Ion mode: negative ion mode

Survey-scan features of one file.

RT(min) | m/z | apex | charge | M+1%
13.23 | 485.283 | 6.6e1 | - | -
13.25 | 100.933 | 5.0e1 | - | -
13.54 | 134.894 | 4.3e1 | - | -
13.61 | 485.285 | 5.4e1 | - | -
13.61 | 170.834 | 3.7e1 | - | -
13.72 | 405.261 | 3.5e1 | - | -
13.86 | 134.895 | 3.7e1 | - | -
13.89 | 170.835 | 3.3e1 | - | -
14.02 | 199.855 | 3.7e1 | - | -
14.02 | 117.928 | 3.7e1 | - | -
14.11 | 134.897 | 4.5e1 | - | -
14.22 | 134.895 | 5.2e1 | - | -
14.25 | 117.925 | 3.9e1 | - | -
14.30 | 325.189 | 4.1e1 | - | -
14.31 | 117.929 | 4.3e1 | - | -
14.34 | 325.180 | 3.9e1 | - | -
14.41 | 405.272 | 3.5e1 | - | -
14.45 | 405.265 | 3.5e1 | - | -
14.49 | 325.184 | 4.2e1 | - | -
14.50 | 134.896 | 5.9e1 | - | -
14.54 | 405.272 | 3.4e1 | - | -
14.67 | 405.267 | 4.5e1 | - | -
14.75 | 325.183 | 3.6e1 | - | -
14.76 | 405.276 | 4.8e1 | - | -
14.84 | 144.922 | 3.9e1 | - | -
14.85 | 405.268 | 6.0e1 | - | -
14.90 | 136.890 | 3.5e1 | - | -
14.96 | 325.187 | 4.0e1 | - | -
14.97 | 125.927 | 4.4e1 | - | -
14.98 | 144.923 | 3.9e1 | - | -
14.98 | 117.928 | 4.9e1 | - | -
15.02 | 134.893 | 8.3e1 | - | -
15.06 | 199.853 | 7.5e1 | - | -
15.06 | 293.182 | 3.7e1 | - | -
15.08 | 200.860 | 6.1e1 | - | -
15.10 | 136.890 | 3.9e1 | - | -
15.11 | 200.856 | 5.2e1 | - | -
15.11 | 144.923 | 4.1e1 | - | -
15.15 | 136.895 | 3.8e1 | - | -
15.19 | 216.855 | 5.1e1 | - | -
15.21 | 200.858 | 6.5e1 | - | -
15.21 | 395.258 | 4.9e1 | 1 | 35
15.24 | 134.895 | 9.1e1 | - | -
15.27 | 101.932 | 3.6e1 | - | -
15.28 | 144.922 | 5.0e1 | - | -
15.30 | 136.894 | 4.3e1 | - | -
15.31 | 113.926 | 3.5e1 | - | -
15.31 | 405.271 | 1.1e2 | - | -
15.34 | 200.854 | 6.5e1 | - | -
15.38 | 125.930 | 5.1e1 | - | -
15.40 | 216.852 | 5.3e1 | - | -
15.41 | 116.924 | 3.8e2 | - | -
15.41 | 117.927 | 8.2e1 | - | -
15.42 | 114.935 | 3.8e1 | - | -
15.42 | 274.790 | 3.6e1 | - | -
15.45 | 293.181 | 3.7e1 | - | -
15.47 | 136.891 | 3.8e1 | - | -
15.47 | 585.357 | 3.3e1 | - | -
15.47 | 144.924 | 4.9e1 | - | -
15.50 | 216.855 | 5.3e1 | - | -
15.55 | 405.269 | 1.1e2 | - | -
15.57 | 406.278 | 3.3e1 | - | -
15.58 | 199.852 | 1.1e2 | - | -
15.59 | 125.930 | 4.6e1 | - | -
15.67 | 216.854 | 5.0e1 | - | -
15.72 | 101.932 | 4.1e1 | - | -
15.73 | 216.853 | 4.7e1 | - | -
15.77 | 325.190 | 3.3e1 | - | -
15.80 | 144.923 | 4.0e1 | - | -
15.81 | 293.181 | 4.3e1 | - | -
15.83 | 355.162 | 5.9e1 | - | -
15.85 | 117.925 | 7.8e1 | - | -
15.90 | 134.893 | 7.8e1 | - | -
15.91 | 101.933 | 4.4e1 | - | -
15.96 | 467.316 | 1.6e2 | 1 | 36
15.97 | 184.862 | 3.6e1 | - | -
15.98 | 199.851 | 9.7e1 | - | -
15.98 | 113.926 | 4.7e1 | - | -
16.01 | 117.926 | 7.2e1 | - | -
16.03 | 406.275 | 3.5e1 | - | -
16.05 | 216.855 | 3.3e1 | - | -
16.10 | 199.850 | 9.5e1 | - | -
16.11 | 200.857 | 1.1e2 | - | -
16.11 | 234.817 | 3.3e1 | - | -
16.16 | 405.268 | 1.2e2 | - | -
16.19 | 201.857 | 3.6e1 | - | -
16.19 | 125.928 | 4.6e1 | - | -
16.19 | 136.893 | 4.3e1 | - | -
16.21 | 199.848 | 7.7e1 | - | -
16.25 | 573.431 | 6.1e1 | - | -
16.26 | 200.858 | 1.2e2 | - | -
16.26 | 234.822 | 4.3e1 | - | -
16.30 | 683.503 | 2.6e2 | 1 | 54
16.33 | 101.931 | 4.9e1 | - | -
16.34 | 200.857 | 1.1e2 | - | -
16.34 | 805.614 | 3.9e1 | - | -
16.34 | 201.859 | 3.6e1 | - | -
16.35 | 685.502 | 4.3e1 | - | -
16.39 | 572.429 | 3.2e2 | 1 | 41
16.43 | 423.330 | 8.1e1 | 1 | 34
16.43 | 234.820 | 4.2e1 | - | -
16.43 | 136.895 | 3.6e1 | - | -
16.45 | 496.315 | 7.5e1 | - | -
16.50 | 117.922 | 5.1e1 | - | -
16.53 | 711.493 | 3.6e1 | - | -
16.54 | 805.619 | 5.0e1 | - | -
16.55 | 406.273 | 3.4e1 | - | -
16.56 | 901.670 | 4.5e1 | 1 | 53
16.56 | 669.462 | 3.7e1 | - | -
16.58 | 451.317 | 9.3e2 | 1 | 36
16.61 | 495.321 | 5.4e1 | - | -
16.63 | 117.926 | 5.5e1 | - | -
16.63 | 713.178 | 3.3e1 | - | -
16.64 | 117.924 | 5.0e1 | - | -
16.66 | 101.932 | 3.4e1 | - | -
16.68 | 806.630 | 4.3e1 | - | -
16.70 | 234.820 | 3.9e1 | - | -
16.70 | 144.924 | 3.4e1 | - | -
16.73 | 806.616 | 4.6e1 | - | -
16.80 | 117.926 | 4.9e1 | - | -
16.83 | 806.627 | 4.6e1 | - | -
16.84 | 465.337 | 5.0e1 | - | -
16.86 | 112.985 | 1.3e2 | - | -
16.88 | 136.892 | 6.5e1 | - | -
16.88 | 697.503 | 4.7e1 | - | -
16.88 | 799.549 | 4.0e1 | - | -
16.90 | 144.922 | 4.0e1 | - | -
16.90 | 437.339 | 4.7e2 | 1 | 40
16.91 | 465.326 | 4.1e1 | - | -
16.93 | 101.931 | 4.3e1 | - | -
16.96 | 112.983 | 1.2e2 | - | -
16.98 | 791.491 | 2.7e2 | 1 | 48
16.98 | 719.434 | 6.8e1 | - | -
17.01 | 805.627 | 7.0e1 | - | -
17.02 | 495.343 | 9.6e1 | 1 | 43
17.02 | 117.924 | 6.0e1 | - | -
17.04 | 135.894 | 4.4e1 | - | -
17.06 | 466.337 | 5.9e2 | 1 | 22
17.06 | 218.827 | 5.1e1 | - | -
17.08 | 479.317 | 2.4e2 | 1 | 37
17.08 | 697.513 | 7.9e1 | - | -
17.08 | 234.821 | 7.5e1 | - | -
17.08 | 201.856 | 4.3e1 | - | -
17.11 | 199.851 | 9.9e1 | - | -
17.12 | 807.610 | 4.4e1 | - | -
17.15 | 100.931 | 2.5e2 | - | -
17.15 | 482.332 | 1.2e2 | 1 | 28
17.15 | 467.333 | 4.2e1 | - | -
17.17 | 200.856 | 1.3e2 | - | -
17.17 | 218.824 | 6.4e1 | - | -
17.17 | 135.897 | 4.5e1 | - | -
17.17 | 697.497 | 4.1e1 | - | -
17.17 | 572.415 | 3.3e1 | - | -
17.19 | 451.353 | 6.4e2 | 1 | 34
17.22 | 218.827 | 3.9e1 | - | -
17.23 | 527.448 | 3.5e1 | - | -
17.25 | 479.348 | 1.2e2 | - | -
17.26 | 670.533 | 1.1e2 | 1 | 29
17.26 | 485.283 | 3.6e1 | - | -
17.27 | 669.521 | 2.2e2 | - | -
17.29 | 406.269 | 4.1e1 | - | -
17.29 | 681.516 | 3.4e1 | - | -
17.29 | 201.857 | 3.3e1 | - | -
17.32 | 451.344 | 1.0e2 | - | -
17.33 | 135.893 | 4.2e1 | - | -
17.33 | 485.277 | 3.5e1 | - | -
17.34 | 805.621 | 9.9e1 | 1 | 64
17.36 | 234.821 | 7.2e1 | - | -
17.36 | 681.524 | 3.9e1 | - | -
17.37 | 670.516 | 3.9e1 | - | -
17.38 | 697.512 | 7.9e1 | 1 | 64
17.38 | 683.505 | 4.1e1 | - | -
17.39 | 479.336 | 3.4e1 | - | -
17.42 | 134.893 | 2.7e2 | - | -
17.42 | 201.852 | 3.5e1 | - | -
17.44 | 234.818 | 6.4e1 | - | -
17.44 | 101.932 | 5.4e1 | - | -
17.44 | 236.818 | 3.3e1 | - | -
17.45 | 117.924 | 5.7e1 | - | -
17.46 | 467.316 | 7.5e1 | - | -
17.47 | 136.892 | 1.2e2 | - | -
17.48 | 118.900 | 3.9e1 | - | -
17.49 | 667.507 | 4.2e1 | - | -
17.50 | 805.620 | 9.8e1 | - | -
17.50 | 135.894 | 4.3e1 | - | -
17.51 | 485.276 | 3.6e1 | - | -
17.52 | 113.926 | 4.6e1 | - | -
17.52 | 406.267 | 3.5e1 | - | -
17.53 | 466.362 | 6.2e1 | - | -
17.53 | 695.541 | 3.3e1 | - | -
17.55 | 915.666 | 3.7e1 | - | -
17.56 | 135.896 | 4.2e1 | - | -
17.57 | 115.916 | 4.5e2 | - | -
17.58 | 485.282 | 4.2e1 | - | -
17.59 | 669.489 | 1.7e2 | 1 | 43
17.61 | 144.923 | 6.7e1 | - | -
17.61 | 223.803 | 4.5e1 | - | -
17.61 | 114.936 | 8.1e1 | - | -
17.62 | 123.903 | 6.3e1 | - | -
17.62 | 132.870 | 5.3e1 | - | -
17.63 | 405.267 | 2.0e2 | 1 | 31
17.63 | 134.863 | 5.2e1 | - | -
17.64 | 529.418 | 4.6e1 | - | -
17.64 | 807.633 | 3.7e1 | - | -
17.65 | 806.614 | 6.0e1 | - | -
17.67 | 125.900 | 3.4e1 | - | -
17.67 | 451.327 | 4.8e1 | - | -
17.69 | 101.932 | 4.9e1 | - | -
17.70 | 697.482 | 3.1e2 | 1 | 54
17.71 | 481.330 | 3.6e1 | - | -
17.74 | 613.433 | 4.4e1 | - | -
17.75 | 199.848 | 5.8e1 | - | -
17.76 | 199.852 | 6.6e1 | - | -
17.78 | 807.623 | 3.6e1 | 1 | 53
17.78 | 683.509 | 3.5e1 | 1 | 57
17.79 | 200.858 | 7.2e1 | - | -
17.82 | 102.910 | 4.1e2 | - | -
17.82 | 334.788 | 3.7e2 | - | -
17.82 | 114.939 | 2.8e2 | - | -
17.82 | 148.900 | 2.7e2 | - | -
17.82 | 699.622 | 1.7e2 | - | -
17.82 | 157.932 | 1.2e2 | - | -
17.82 | 391.781 | 9.6e1 | - | -
17.83 | 180.861 | 6.6e2 | - | -
17.83 | 178.864 | 5.5e2 | - | -
17.83 | 182.860 | 5.0e2 | - | -
17.83 | 138.869 | 3.4e2 | - | -
17.83 | 145.930 | 1.0e2 | - | -
17.83 | 172.831 | 4.9e2 | - | -
17.83 | 168.835 | 4.4e2 | - | -
17.83 | 174.830 | 3.0e2 | - | -
17.84 | 170.835 | 3.3e2 | - | -
17.84 | 102.949 | 1.0e2 | - | -
17.84 | 115.920 | 7.8e1 | - | -
17.86 | 127.870 | 1.5e2 | - | -
17.86 | 206.824 | 6.7e1 | - | -
17.86 | 207.834 | 4.7e1 | - | -
17.87 | 134.894 | 1.6e2 | - | -
17.87 | 241.795 | 1.1e2 | 1 | 28
17.87 | 306.709 | 7.0e1 | - | -
17.88 | 201.802 | 3.0e2 | - | -
17.88 | 158.846 | 1.3e2 | - | -
17.88 | 243.797 | 8.8e1 | - | -
17.88 | 269.741 | 7.9e1 | - | -
17.88 | 267.743 | 7.4e1 | - | -
17.88 | 198.813 | 7.2e1 | - | -
17.88 | 161.847 | 5.8e1 | - | -
17.88 | 312.740 | 5.6e1 | - | -
17.88 | 316.732 | 4.1e1 | - | -
17.89 | 176.838 | 8.2e1 | - | -
17.89 | 128.879 | 6.7e1 | - | -
17.89 | 141.867 | 5.6e1 | - | -
17.89 | 178.836 | 5.5e1 | - | -
17.89 | 163.846 | 5.1e1 | - | -
17.89 | 143.868 | 4.7e1 | - | -
17.90 | 125.873 | 1.7e2 | - | -
17.90 | 126.881 | 9.2e1 | - | -
17.90 | 207.836 | 5.2e1 | - | -
17.90 | 129.870 | 3.5e1 | - | -
17.91 | 170.870 | 4.0e1 | - | -
17.91 | 179.840 | 3.5e1 | - | -
17.92 | 172.872 | 3.4e1 | - | -
17.93 | 134.879 | 5.4e1 | - | -
17.93 | 174.828 | 4.1e1 | - | -
17.94 | 136.909 | 6.3e1 | - | -
17.94 | 297.824 | 6.0e1 | - | -
17.94 | 253.839 | 5.8e1 | - | -
17.94 | 297.829 | 5.9e1 | - | -
17.94 | 336.853 | 3.3e1 | - | -
17.95 | 180.898 | 6.6e1 | - | -
17.95 | 424.778 | 4.3e1 | - | -
17.95 | 182.891 | 3.3e1 | - | -
17.96 | 262.859 | 9.2e1 | - | -
17.96 | 609.652 | 3.9e1 | - | -
17.97 | 180.901 | 7.6e1 | - | -
17.97 | 420.786 | 5.2e1 | - | -
17.97 | 560.684 | 4.8e1 | - | -
17.97 | 525.704 | 3.9e1 | - | -
17.97 | 566.706 | 3.7e1 | - | -
17.97 | 364.796 | 3.3e1 | - | -
17.98 | 146.938 | 1.2e2 | - | -
17.98 | 217.862 | 8.9e1 | - | -
17.98 | 218.867 | 8.2e1 | - | -
17.98 | 469.778 | 5.5e1 | - | -
17.98 | 420.791 | 4.6e1 | - | -
17.98 | 145.932 | 4.5e1 | - | -
17.98 | 537.712 | 4.3e1 | - | -
17.98 | 716.640 | 4.2e1 | - | -
17.98 | 252.831 | 3.5e1 | - | -
17.99 | 173.870 | 9.2e1 | - | -
17.99 | 352.850 | 5.7e1 | - | -
17.99 | 379.789 | 3.3e1 | - | -
18.00 | 570.709 | 7.6e1 | - | -
18.00 | 687.628 | 3.8e1 | - | -
18.01 | 102.948 | 1.6e2 | - | -
18.01 | 190.927 | 1.5e2 | - | -
18.01 | 173.871 | 8.9e1 | - | -
18.01 | 642.635 | 3.9e1 | - | -
18.02 | 263.865 | 1.2e2 | - | -
18.02 | 307.855 | 1.1e2 | - | -
18.02 | 541.704 | 5.3e1 | - | -
18.03 | 615.706 | 4.7e1 | - | -
18.04 | 671.636 | 4.4e1 | 1 | 33
18.05 | 453.787 | 6.4e1 | - | -
18.05 | 174.878 | 6.2e1 | - | -
18.05 | 379.783 | 3.4e1 | - | -
18.07 | 537.703 | 3.5e1 | - | -
18.08 | 334.789 | 4.3e1 | - | -
18.15 | 218.867 | 5.0e1 | - | -
18.16 | 173.868 | 5.5e1 | - | -
18.18 | 217.865 | 4.5e1 | - | -
18.26 | 190.930 | 5.5e1 | - | -
18.32 | 137.007 | 5.6e1 | - | -
18.32 | 137.009 | 5.3e1 | - | -
18.35 | 262.857 | 3.4e1 | - | -
18.38 | 190.925 | 5.3e1 | - | -
18.38 | 307.861 | 3.5e1 | - | -
18.43 | 146.940 | 4.3e1 | - | -
18.48 | 173.870 | 3.5e1 | - | -
18.63 | 190.925 | 3.7e1 | - | -
